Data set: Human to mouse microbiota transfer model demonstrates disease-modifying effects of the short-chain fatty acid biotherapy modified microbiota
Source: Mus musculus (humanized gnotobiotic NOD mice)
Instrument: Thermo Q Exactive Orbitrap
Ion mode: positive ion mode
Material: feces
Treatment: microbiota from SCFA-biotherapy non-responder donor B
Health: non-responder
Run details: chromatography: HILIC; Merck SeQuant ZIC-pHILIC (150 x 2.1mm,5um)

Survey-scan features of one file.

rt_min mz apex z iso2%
12.76 156.077 6.4e6 - -
12.78 158.093 1.2e7 - -
12.79 174.077 1.5e7 1 -
12.79 472.281 7.3e6 - -
12.81 272.113 3.7e7 1 2
12.81 190.144 1.3e7 1 -
12.82 256.082 5.5e7 1 -
12.82 160.097 1.1e7 1 -
12.85 124.039 1.3e7 - -
12.87 260.197 7.4e6 1 -
12.88 164.092 2.1e7 - -
12.90 128.954 1.5e7 - -
12.90 192.087 6.9e6 - -
12.94 160.133 1.3e9 1 -
12.94 492.169 1.1e7 1 -
12.94 199.083 9.8e6 - -
12.94 264.108 9.1e6 - -
12.94 328.115 8.4e6 1 -
12.96 470.187 6.2e6 - -
12.97 160.147 9.4e6 - -
12.97 319.100 9.3e6 - -
12.99 284.125 1.0e7 1 -
12.99 206.103 7.6e6 - -
13.00 220.118 1.4e7 - -
13.00 160.155 8.4e6 - -
13.00 160.145 7.4e6 - -
13.00 160.109 6.7e6 - -
13.00 218.139 6.2e6 - -
13.02 146.118 1.2e8 1 -
13.02 205.082 1.9e7 1 5
13.03 182.082 9.1e7 1 1
13.03 277.090 1.2e7 - -
13.03 165.055 1.1e7 - -
13.03 136.076 7.8e6 1 -
13.05 134.081 3.0e7 - -
13.05 282.119 1.1e7 - -
13.12 276.120 4.5e7 1 -
13.12 259.129 9.6e6 - -
13.12 308.135 9.3e6 - -
13.17 314.109 6.6e6 - -
13.18 166.054 1.1e7 - -
13.28 175.108 1.3e7 1 -
13.29 290.136 8.5e6 - -
13.31 258.109 1.6e7 1 -
13.31 203.140 6.3e6 1 -
13.32 176.092 7.0e7 1 1
13.34 246.109 1.2e7 1 -
13.35 337.137 8.6e6 1 -
13.37 428.142 8.1e6 - -
13.38 248.113 9.7e6 - -
13.40 315.155 1.0e7 1 -
13.41 296.099 6.2e6 1 -
13.49 240.087 3.0e7 1 -
13.49 260.124 2.4e7 - -
13.53 442.271 4.4e7 1 5
13.53 286.140 8.5e6 1 -
13.55 258.098 2.7e7 1 -
13.55 243.146 8.5e6 1 -
13.58 326.145 1.2e7 - -
13.59 277.140 1.1e7 1 -
13.61 342.166 1.3e7 1 -
13.66 365.182 4.3e7 1 -
13.66 364.148 7.3e6 1 -
13.70 283.141 2.0e7 1 -
13.70 130.087 9.3e6 - -
13.72 168.077 2.1e8 1 1
13.75 162.077 8.9e6 - -
13.75 348.071 7.0e6 - -
13.82 241.130 1.4e7 - -
13.82 205.119 7.9e6 1 -
13.87 134.081 9.8e6 - -
13.93 272.125 6.7e7 1 2
13.93 306.119 2.2e7 - -
13.93 234.098 1.3e7 1 -
14.00 250.129 2.0e7 1 -
14.05 104.071 1.4e7 1 -
14.10 258.110 8.0e6 - -
14.10 238.072 7.9e6 1 -
14.11 192.066 9.2e6 - -
14.13 205.082 1.9e7 1 -
14.17 236.113 1.0e7 - -
14.19 224.113 3.0e7 - -
14.19 176.092 9.0e6 - -
14.25 288.108 8.2e7 1 2
14.25 291.155 2.7e7 - -
14.25 295.114 1.5e7 - -
14.25 273.145 9.8e6 1 -
14.26 146.081 6.6e6 - -
14.31 308.134 9.2e6 - -
14.34 276.144 2.2e7 - -
14.38 239.140 1.3e7 1 -
14.40 307.150 3.5e7 1 -
14.41 285.144 1.2e7 - -
14.43 132.066 2.4e7 - -
14.43 301.151 1.8e7 1 -
14.44 190.072 2.5e7 1 -
14.44 203.140 1.6e7 1 -
14.46 356.182 6.1e6 - -
14.49 120.066 2.5e7 1 -
14.52 229.130 1.5e8 1 -
14.54 252.108 5.0e7 - -
14.54 203.053 1.0e7 - -
14.55 156.077 8.0e7 - -
14.58 302.135 1.4e7 - -
14.61 132.077 2.1e7 - -
14.64 316.150 7.3e6 - -
14.67 225.124 2.4e7 - -
14.70 90.055 2.0e7 - -
14.72 204.098 7.2e6 - -
14.75 266.124 3.3e8 1 2
14.75 189.124 5.4e7 1 -
14.75 317.146 1.7e7 1 9
14.76 248.113 2.1e7 - -
14.76 175.072 1.7e7 1 -
14.76 278.124 6.1e6 1 -
14.81 90.055 2.9e7 1 -
14.82 145.097 6.5e6 1 -
14.85 351.177 6.1e6 1 8
14.87 148.061 1.8e8 1 1
14.87 348.129 3.0e7 - -
14.87 306.119 1.8e7 1 -
14.87 342.140 1.7e7 1 -
14.88 299.161 1.9e7 1 -
14.88 301.138 1.4e7 - -
14.88 417.199 7.3e6 1 -
14.90 290.136 6.4e6 1 -
14.99 276.119 5.2e7 1 -
14.99 175.108 1.8e7 1 -
15.01 357.166 6.2e6 - -
15.02 130.050 7.8e7 1 1
15.02 310.114 1.2e7 1 -
15.04 147.077 1.5e8 1 -
15.04 273.156 5.2e7 1 -
15.04 224.056 8.1e6 1 -
15.05 146.093 7.9e7 1 -
15.05 154.088 1.0e7 - -
15.07 271.129 5.3e7 1 -
15.08 308.134 1.2e7 - -
15.11 262.140 6.8e6 - -
15.13 285.120 9.3e6 - -
15.16 100.076 1.3e7 - -
15.17 244.202 6.6e6 - -
15.20 255.134 9.6e7 1 2
15.20 320.146 2.6e7 1 -
15.25 134.045 1.5e7 - -
15.28 301.152 5.7e7 1 -
15.31 494.285 1.4e7 - -
15.31 118.095 1.1e7 - -
15.33 118.101 9.3e6 - -
15.33 118.077 8.8e6 - -
15.33 118.070 6.1e6 - -
15.36 329.173 7.5e6 - -
15.37 118.086 1.3e9 1 -
15.37 101.060 1.4e8 1 -
15.37 100.076 6.5e7 - -
15.39 266.124 3.1e8 1 2
15.40 118.074 1.4e7 - -
15.42 118.093 8.7e6 - -
15.43 87.044 9.7e6 - -
15.45 104.071 1.2e8 1 -
15.46 493.282 4.3e7 - -
15.46 248.113 1.2e7 - -
15.48 303.130 8.8e7 1 2
15.48 87.044 8.7e6 - -
15.54 122.081 2.4e7 1 -
15.54 147.085 9.5e6 1 -
15.55 252.108 1.8e7 1 -
15.60 146.081 1.3e8 - -
15.60 128.071 8.8e6 - -
15.61 164.092 1.3e7 1 -
15.61 337.161 8.5e6 1 -
15.63 434.190 1.5e7 - -
15.64 259.140 5.3e7 1 2
15.67 184.074 1.9e7 - -
15.77 296.098 8.0e6 - -
15.80 315.156 4.6e7 1 -
15.84 371.182 1.3e7 1 -
15.86 234.134 1.4e7 - -
15.86 214.060 1.2e7 1 8
15.86 317.146 6.1e6 1 -
15.87 176.104 6.9e7 1 1
15.87 159.077 2.7e7 1 -
15.90 323.145 8.4e6 - -
15.93 192.160 1.5e7 1 -
15.93 106.050 9.5e6 - -
16.00 360.150 7.8e6 - -
16.01 303.167 3.2e7 1 3
16.03 301.151 1.3e7 1 -
16.04 231.191 6.1e6 1 -
16.06 341.123 6.3e6 1 14
16.07 281.150 9.2e6 1 -
16.07 218.150 9.2e6 - -
16.09 230.187 5.5e7 - -
16.09 375.176 1.0e7 - -
16.12 288.094 6.5e6 - -
16.14 246.157 1.4e7 1 8
16.23 116.071 1.7e7 1 -
16.23 204.098 1.0e7 1 -
16.23 329.172 9.8e6 1 -
16.24 134.081 6.7e7 1 1
16.40 289.151 1.3e7 1 -
16.43 383.230 1.1e7 1 -
16.47 262.140 2.4e7 1 -
16.49 168.030 6.9e6 - -
16.55 297.145 5.0e7 1 2
16.57 276.120 2.6e7 1 -
16.60 369.214 8.2e6 - -
16.64 276.156 7.0e6 1 -
16.67 250.051 7.2e6 - -
16.78 202.132 9.2e6 - -
16.80 391.171 8.6e7 1 -
16.80 176.876 6.6e6 - -
16.86 162.077 3.0e7 - -
16.86 219.134 2.5e7 1 -
16.86 232.141 8.4e6 1 -
16.90 247.141 2.2e7 1 -
16.90 448.205 9.5e6 1 5
16.92 180.087 2.3e7 1 -
16.98 291.168 6.5e6 1 -
17.07 358.121 1.3e7 - -
17.07 395.073 6.7e6 - -
17.07 359.116 6.5e6 1 -
17.08 637.316 9.1e6 - -
17.12 319.161 5.3e8 1 2
17.12 357.117 9.5e7 - -
17.12 341.144 1.1e7 1 4
17.12 263.088 8.8e6 1 -
17.15 347.168 6.7e6 1 -
17.16 452.225 8.5e6 - -
17.18 187.145 6.1e6 1 -
17.22 255.171 8.0e6 - -
17.36 309.166 1.2e7 1 -
17.41 277.151 6.8e6 1 -
17.45 357.166 6.7e6 - -
17.50 216.147 9.4e6 1 -
17.55 404.215 6.2e6 - -
17.56 301.151 1.2e7 1 -
17.70 205.119 1.9e7 1 -
17.70 321.177 7.6e6 1 -
17.83 276.119 7.9e6 - -
18.08 148.133 6.1e8 1 -
18.15 224.113 1.8e7 1 -
18.30 246.182 5.6e7 - -
18.36 247.185 6.1e6 - -
18.37 337.172 3.8e7 1 2
18.47 188.116 1.3e7 2 -
18.64 375.213 1.4e7 1 -
18.68 124.087 1.6e7 1 -
18.81 159.150 1.2e7 - -
18.95 260.156 7.4e6 - -
18.95 241.155 7.3e6 1 -
18.96 133.097 9.9e6 - -
19.04 293.171 6.5e6 1 -
19.10 351.176 1.2e7 1 -
19.29 206.152 1.9e7 2 -
19.53 226.155 4.8e7 - -
19.70 340.761 1.8e7 - -
19.70 315.171 1.5e7 - -
19.70 227.176 1.1e7 - -
19.75 409.197 7.3e6 1 -
19.80 195.113 1.2e7 1 -
19.83 212.140 9.8e7 1 1
19.84 340.260 4.1e7 - -
19.84 237.160 1.8e7 - -
19.84 373.234 6.6e6 1 -
19.99 375.192 4.4e7 1 -
20.00 144.618 2.1e7 1 -
20.02 288.229 7.9e6 1 -
20.03 341.207 1.7e7 1 3
20.07 145.134 3.7e7 1 -
20.07 252.171 7.1e6 - -
20.14 357.178 8.9e6 1 -
20.19 361.197 1.7e7 1 4
20.25 309.166 8.8e7 - -
20.25 393.169 1.0e7 - -
20.33 310.169 1.2e7 - -
20.33 398.192 9.2e6 - -
20.33 356.218 8.6e6 - -
20.38 294.181 7.3e6 - -
20.43 238.155 1.5e7 1 -
20.49 151.626 5.8e8 2 -
20.49 302.244 6.6e6 1 -
20.50 253.155 2.5e7 1 -
20.50 227.140 2.0e7 - -
20.61 236.150 1.1e7 1 -
20.61 315.155 6.1e6 - -
20.65 104.107 1.1e8 1 -
20.73 257.150 1.8e7 - -
20.74 223.145 1.5e7 1 -
20.76 175.145 1.0e7 1 -
20.79 131.118 6.9e7 1 -
20.79 123.041 6.4e6 - -
20.80 114.092 1.2e7 1 -
20.82 203.151 5.2e7 1 -
20.82 292.166 1.1e7 - -
20.88 328.187 5.0e7 1 -
20.93 391.187 2.4e7 1 5
20.93 317.171 1.2e7 1 -
20.93 347.182 6.9e6 - -
20.93 382.198 6.8e6 - -
20.93 183.113 6.8e6 - -
20.98 353.219 9.0e6 1 -
20.98 383.229 8.5e6 - -
20.99 358.198 1.0e7 1 -
21.01 137.610 7.5e6 - -
21.04 447.257 2.5e7 1 4
21.04 414.203 2.1e7 1 -
21.04 343.187 9.5e6 - -
21.06 400.208 3.9e7 1 -
21.06 189.160 1.3e7 1 -
21.06 285.145 1.3e7 1 -
21.06 388.208 7.0e6 - -
21.07 329.219 1.6e7 1 -
21.09 287.160 2.0e7 1 -
21.09 313.176 1.3e7 1 -
21.13 418.219 9.5e6 1 -
21.15 239.139 1.5e8 - -
21.15 309.166 6.7e7 1 -
21.15 214.127 2.2e7 - -
21.15 365.182 1.6e7 1 -
21.20 213.124 2.0e8 - -
21.20 344.182 3.3e7 1 2
21.20 240.143 1.9e7 1 -
21.20 278.150 9.2e6 - -
21.20 374.192 6.5e6 - -
21.21 243.134 5.1e7 - -
21.21 311.160 1.2e7 1 -
21.21 269.150 9.2e6 - -
21.24 305.161 8.7e6 1 -
21.26 266.160 9.2e6 1 -
21.27 417.187 9.9e6 - -
21.29 314.171 3.9e7 1 2
21.34 434.214 3.9e7 1 4
21.37 299.160 6.1e7 1 -
21.43 333.166 1.4e8 1 3
21.43 363.176 4.0e7 1 -
21.43 273.145 3.8e7 1 -
21.43 246.182 2.3e7 1 -
21.43 329.171 1.5e7 1 -
21.46 133.097 9.5e6 - -
21.51 301.140 1.7e7 - -
21.51 225.124 1.2e7 1 -
21.52 197.129 6.5e6 - -
21.56 319.162 1.3e8 1 2
21.57 303.155 3.1e8 1 -
21.63 399.188 1.2e7 1 -
21.63 407.129 9.3e6 - -
21.63 360.165 9.0e6 - -
21.63 454.204 8.1e6 1 -
21.63 274.140 7.7e6 - -
21.73 161.129 1.3e7 1 -
21.73 162.076 8.7e6 1 -
21.76 180.087 1.6e7 1 -
21.78 259.129 2.5e7 1 2
21.79 376.172 1.5e7 1 -
21.86 234.134 6.1e6 1 -
21.90 349.161 7.0e7 1 3
21.90 289.140 1.4e7 - -
21.92 229.119 5.8e7 1 1
21.92 219.134 7.6e6 - -
21.98 319.150 2.9e8 - -
22.03 320.153 4.4e7 1 2
22.05 199.108 8.7e7 1 1
22.08 423.124 8.9e6 1 -
22.14 185.140 9.6e6 1 -
22.22 147.113 7.0e7 1 1
22.22 130.087 2.1e7 1 -
22.52 378.176 1.3e7 - -
23.12 250.129 6.8e6 1 -
23.49 175.119 3.0e8 1 -
23.50 185.128 1.1e7 - -
24.02 132.113 7.1e7 1 -
24.02 115.087 2.0e7 - -
24.02 255.098 7.4e6 1 2
27.14 212.096 9.2e7 1 4
27.42 276.196 4.5e7 - -
27.42 239.128 1.0e7 1 -
27.42 163.076 9.1e6 1 -
27.48 227.176 1.2e8 1 -
27.48 277.200 8.3e6 - -
27.50 340.260 3.5e8 - -
27.50 453.344 2.2e8 1 4
27.51 470.371 4.4e7 1 5
27.51 696.538 8.6e6 - -
27.51 681.518 6.6e6 - -
27.53 200.201 6.3e6 1 -
27.56 340.761 1.4e8 2 -
27.64 276.728 6.7e6 - -
28.35 679.512 6.6e7 1 -
28.39 453.846 6.4e6 - -
